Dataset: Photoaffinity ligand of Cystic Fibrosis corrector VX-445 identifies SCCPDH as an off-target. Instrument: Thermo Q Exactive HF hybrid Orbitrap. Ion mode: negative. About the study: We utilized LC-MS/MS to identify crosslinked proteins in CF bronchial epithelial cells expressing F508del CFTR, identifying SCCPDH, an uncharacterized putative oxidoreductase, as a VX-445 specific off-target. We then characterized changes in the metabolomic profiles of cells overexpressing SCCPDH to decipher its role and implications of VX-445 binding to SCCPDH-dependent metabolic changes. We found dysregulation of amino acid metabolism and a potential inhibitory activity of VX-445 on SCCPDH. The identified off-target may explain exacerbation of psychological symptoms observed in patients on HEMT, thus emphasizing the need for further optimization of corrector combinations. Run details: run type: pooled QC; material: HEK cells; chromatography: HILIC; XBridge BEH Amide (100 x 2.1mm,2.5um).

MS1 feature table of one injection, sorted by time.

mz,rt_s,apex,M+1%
301.166,78,2.5e4,-
171.102,79,2.0e5,-
377.004,79,1.4e5,-
431.032,79,1.3e5,30
363.043,79,1.2e5,-
358.994,79,1.2e5,-
423.009,79,1.1e5,-
215.092,79,1.0e5,-
215.129,79,9.6e4,-
229.144,79,7.6e4,-
87.009,79,6.8e4,-
361.151,79,6.8e4,-
347.135,79,6.3e4,-
97.066,79,5.4e4,-
431.229,79,5.1e4,-
379.002,79,5.1e4,-
477.234,79,5.1e4,-
391.002,79,4.9e4,-
113.060,79,4.8e4,-
257.103,79,4.2e4,-
405.000,79,3.7e4,-
417.018,79,3.5e4,-
183.102,79,3.2e4,-
437.203,79,3.0e4,-
349.150,79,2.9e4,-
153.091,79,2.8e4,-
510.988,79,2.8e4,-
377.182,79,2.6e4,-
399.026,79,2.5e4,-
436.987,79,2.5e4,-
310.996,79,2.5e4,-
353.014,81,1.3e5,-
199.097,81,1.2e5,-
241.108,81,1.2e5,-
419.193,81,1.1e5,28
375.025,81,1.1e5,36
407.193,81,9.6e4,-
333.156,81,9.4e4,-
187.133,81,7.8e4,-
155.071,81,7.1e4,-
213.015,81,7.1e4,-
429.013,81,5.2e4,-
257.139,81,5.1e4,-
157.086,81,5.1e4,-
213.113,81,5.0e4,-
127.039,81,4.9e4,-
315.145,81,4.9e4,-
465.234,81,4.4e4,-
271.119,81,4.3e4,-
481.230,81,4.2e4,-
305.124,81,4.1e4,-
333.119,81,4.0e4,-
319.140,81,3.8e4,-
421.208,81,3.7e4,-
347.171,81,3.5e4,-
579.029,81,3.5e4,-
393.177,81,3.4e4,-
245.139,81,3.3e4,-
363.166,81,3.2e4,-
285.134,81,2.7e4,-
305.161,81,2.5e4,-
379.021,81,2.4e4,-
201.113,82,1.7e5,-
345.156,82,1.4e5,-
317.124,82,1.2e5,-
289.129,82,1.1e5,-
185.081,82,1.0e5,-
317.160,82,8.4e4,-
273.135,82,7.8e4,-
505.011,82,7.6e4,-
493.230,82,6.6e4,-
391.197,82,6.3e4,-
227.092,82,6.1e4,-
243.124,82,5.6e4,-
507.008,82,4.0e4,-
286.996,82,3.4e4,-
567.266,82,3.3e4,-
379.160,82,3.2e4,-
359.171,82,2.9e4,-
255.124,82,2.9e4,-
269.140,82,2.8e4,-
281.005,82,2.7e4,-
225.113,82,2.4e4,-
227.129,84,7.6e4,-
159.102,84,6.9e4,-
331.140,84,4.7e4,-
329.161,84,4.3e4,-
485.025,84,2.6e4,-
236.096,85,1.2e5,-
348.991,85,7.4e4,-
135.970,85,5.8e4,-
350.990,85,3.5e4,-
125.096,85,3.1e4,-
178.880,85,1.3e5,-
259.119,85,8.9e4,-
170.987,85,7.6e4,-
180.878,85,5.9e4,-
287.114,85,5.1e4,-
436.971,85,4.7e4,-
169.086,85,3.3e4,-
212.998,85,2.5e4,-
278.995,86,5.8e4,-
430.992,86,5.7e4,-
200.129,86,4.6e4,-
297.171,86,3.5e4,-
365.023,86,3.5e4,-
432.993,86,2.8e4,-
203.092,86,2.7e4,-
227.004,87,1.7e5,-
243.018,87,1.4e5,-
155.873,87,1.3e5,-
377.004,87,1.3e5,33
271.013,87,1.1e5,-
157.871,87,7.1e4,-
261.134,87,5.9e4,-
255.087,87,5.6e4,-
229.108,87,4.4e4,-
747.520,87,3.8e4,76
360.973,87,3.3e4,-
482.175,87,3.2e4,-
217.108,87,3.2e4,-
213.077,87,3.0e4,-
302.985,88,2.1e5,-
540.331,88,1.7e5,-
566.347,88,1.1e5,-
391.290,88,1.0e5,-
528.274,88,8.7e4,-
199.170,88,8.4e4,-
483.152,88,8.1e4,-
572.385,88,8.1e4,-
594.342,88,7.9e4,-
552.274,88,7.7e4,-
171.066,88,7.4e4,-
509.288,88,7.2e4,-
478.258,88,5.8e4,-
463.022,88,5.7e4,-
511.005,88,5.4e4,-
481.013,88,5.2e4,-
241.072,88,5.1e4,-
478.294,88,4.8e4,-
466.997,88,4.3e4,-
495.028,88,4.1e4,-
531.010,88,3.9e4,-
415.003,88,3.9e4,-
750.530,88,3.9e4,-
513.019,88,3.8e4,-
303.984,88,3.7e4,-
249.077,88,3.7e4,-
568.362,88,3.6e4,-
491.017,88,3.5e4,-
477.001,88,3.5e4,-
747.568,88,3.4e4,-
477.037,88,3.4e4,-
499.003,88,3.2e4,-
127.076,88,3.2e4,-
409.013,88,3.0e4,-
473.025,88,2.4e4,-
137.024,89,1.9e5,-
207.012,89,1.4e5,-
434.989,89,1.3e5,-
224.803,89,1.3e5,-
186.113,89,1.1e5,-
399.009,89,1.0e5,-
226.801,89,9.7e4,-
367.003,89,8.9e4,-
115.076,89,7.8e4,-
524.300,89,7.8e4,-
362.952,89,7.3e4,-
93.035,89,6.9e4,-
417.000,89,6.8e4,-
431.016,89,6.7e4,-
334.997,89,6.6e4,-
381.019,89,6.4e4,-
226.987,89,5.9e4,-
384.994,89,5.5e4,-
199.007,89,5.3e4,-
413.025,89,5.2e4,-
538.315,89,4.8e4,-
185.027,89,4.5e4,-
445.032,89,4.4e4,-
459.010,89,4.3e4,-
427.004,89,4.3e4,-
394.997,89,3.9e4,-
441.019,89,3.9e4,-
397.012,89,3.4e4,-
412.989,89,3.2e4,-
362.991,89,3.1e4,-
363.028,89,2.9e4,-
345.000,89,2.9e4,-
444.995,89,2.8e4,-
527.034,89,2.6e4,-
115.039,91,5.6e4,-
145.086,91,4.0e4,-
365.006,91,3.5e4,-
96.970,91,3.1e4,-
126.904,92,9.9e4,-
173.926,93,2.7e4,-
165.019,94,1.4e5,10
201.076,94,8.2e4,-
160.841,94,8.2e4,-
162.838,94,7.5e4,-
240.911,94,2.7e4,-
121.029,94,4.7e4,-
117.928,94,2.4e4,-
143.071,95,9.0e4,-
101.060,95,3.3e4,-
115.920,95,2.8e4,-
99.926,96,2.6e4,-
157.050,96,4.1e4,-
90.010,99,3.7e4,-
440.999,99,3.2e4,-
255.026,99,2.5e4,-
419.032,99,4.4e4,-
331.002,99,3.3e4,-
353.024,99,2.7e4,-
565.012,99,2.4e4,-
226.995,100,5.7e4,-
241.989,100,4.0e4,-
445.012,100,3.1e4,-
272.998,100,2.6e4,-
101.024,100,1.9e5,-
295.001,100,2.5e4,-
569.025,100,2.4e4,-
742.541,100,6.8e4,45
479.034,100,2.5e4,-
268.985,101,2.6e4,-
245.102,101,1.6e5,-
120.045,101,2.4e4,-
164.035,102,8.1e4,-
830.594,102,7.1e4,53
716.525,102,6.6e4,43
165.055,102,3.6e4,-
262.994,102,2.9e4,-
750.531,102,2.5e4,-
804.578,103,1.7e5,53
323.014,103,7.6e4,-
305.023,103,4.3e4,-
301.012,103,3.6e4,-
744.555,103,3.6e4,-
700.530,103,3.2e4,47
401.042,103,2.4e4,-
73.029,104,9.4e4,-
71.014,104,4.5e4,-
337.029,104,4.0e4,-
429.000,104,2.6e4,-
214.993,104,2.6e4,-
267.008,104,2.4e4,-
134.046,104,1.1e5,-
215.092,104,4.6e4,-
154.992,104,3.6e4,-
172.097,104,3.3e4,-
443.015,104,3.2e4,-
269.005,104,2.4e4,-
191.013,104,2.4e4,-
387.026,104,5.0e4,-
203.092,104,4.3e4,-
256.985,104,2.5e4,-
187.061,105,1.5e5,12
87.045,105,5.9e4,-
231.081,105,5.7e4,-
243.078,105,4.9e4,-
219.087,105,3.8e4,-
186.998,105,3.7e4,-
223.020,105,3.1e4,-
315.008,105,3.1e4,-
164.996,105,2.6e4,-
391.290,105,2.6e4,-
129.019,105,9.8e4,-
291.008,105,9.5e4,-
176.997,105,4.9e4,-
299.016,105,4.3e4,-
336.993,105,4.3e4,-
469.030,105,3.9e4,-
331.022,105,3.8e4,-
125.060,105,3.4e4,-
243.087,105,3.4e4,-
519.028,105,3.3e4,-
304.987,105,3.0e4,-
790.599,105,3.0e4,-
95.025,105,2.7e4,-
499.022,105,2.7e4,-
503.016,105,2.7e4,-
206.988,105,2.6e4,-
427.021,105,2.4e4,-
312.993,105,2.4e4,-
83.025,106,2.0e5,-
106.040,106,1.8e5,-
503.195,106,9.2e4,30
146.057,106,6.9e4,-
209.004,106,5.6e4,-
199.006,106,5.2e4,-
383.015,106,5.2e4,-
99.045,106,4.2e4,-
229.071,106,3.8e4,-
421.012,106,3.6e4,-
323.107,106,3.4e4,-
391.023,106,3.3e4,-
382.997,106,3.2e4,-
329.005,106,2.9e4,-
142.992,106,2.9e4,-
435.027,106,2.8e4,-
477.037,106,2.5e4,-
288.992,106,2.4e4,-
553.213,106,1.2e5,23
281.070,106,1.1e5,-
115.003,106,1.0e5,-
171.011,106,9.6e4,-
302.984,106,9.5e4,23
187.941,106,9.4e4,-
747.567,106,9.1e4,36
345.018,106,8.7e4,-
506.289,106,8.3e4,-
202.087,106,7.7e4,-
349.013,106,6.7e4,-
317.006,106,6.6e4,-
285.001,106,6.3e4,-
267.075,106,5.5e4,-
455.014,106,5.4e4,-
231.087,106,5.2e4,-
307.002,106,4.8e4,-
333.018,106,4.6e4,-
116.995,106,4.4e4,-
782.640,106,4.2e4,-
246.082,106,4.0e4,-
124.991,106,3.9e4,-
283.067,106,3.8e4,-
232.931,106,3.8e4,-
273.098,106,3.6e4,-
367.019,106,3.6e4,-
289.012,106,3.4e4,-
211.105,106,3.4e4,-
567.096,106,3.4e4,-
252.994,106,3.4e4,-
197.093,106,3.3e4,-
461.006,106,3.1e4,-
475.022,106,3.0e4,-
493.012,106,2.9e4,-
316.987,106,2.8e4,-
547.022,106,2.8e4,-
308.089,106,2.7e4,-
204.989,106,2.7e4,-
279.007,106,2.4e4,-
356.972,106,2.4e4,-
557.025,106,2.4e4,-
513.176,108,1.0e5,41
313.081,108,9.9e4,-
82.954,108,9.2e4,-
170.987,108,6.3e4,-
267.010,108,4.9e4,-
432.026,108,4.0e4,-
84.951,108,3.5e4,-
343.070,108,3.5e4,-
180.033,108,3.5e4,-
526.165,108,3.4e4,-
387.009,108,3.3e4,-
759.277,108,3.2e4,-
528.273,108,2.9e4,-
369.018,108,2.8e4,-
395.015,108,2.7e4,-
437.006,108,2.5e4,-
517.012,108,2.5e4,-
249.019,108,2.4e4,-
226.987,108,7.7e4,-
245.105,108,7.1e4,-
791.216,108,3.8e4,-
235.004,108,3.0e4,-
136.964,108,2.7e4,-
438.167,109,8.0e4,-
204.981,109,3.4e4,-
515.015,109,3.4e4,-
471.009,109,2.9e4,-
483.045,109,2.5e4,-
407.015,109,2.4e4,-
375.156,109,4.1e4,-
153.981,109,3.0e4,-
109.040,109,2.6e4,-
254.990,109,2.5e4,-
415.100,109,2.4e4,-
180.988,110,3.8e4,-
280.974,110,3.6e4,-
397.030,110,2.9e4,-
118.058,110,2.8e4,-
419.015,110,2.4e4,-
74.025,111,2.8e4,-
265.011,111,2.4e4,-
160.841,111,5.0e4,-
170.045,111,3.8e4,-
355.002,111,2.9e4,-
168.999,111,1.2e5,-
215.005,111,8.5e4,-
162.838,111,4.9e4,-
197.043,111,2.4e4,-
342.088,112,4.9e4,-
189.076,112,2.9e4,-
144.066,112,5.6e4,-
143.864,113,3.6e4,-
187.861,113,1.3e5,-
150.988,113,4.1e4,-
189.858,113,8.5e4,-
195.810,113,5.5e4,-
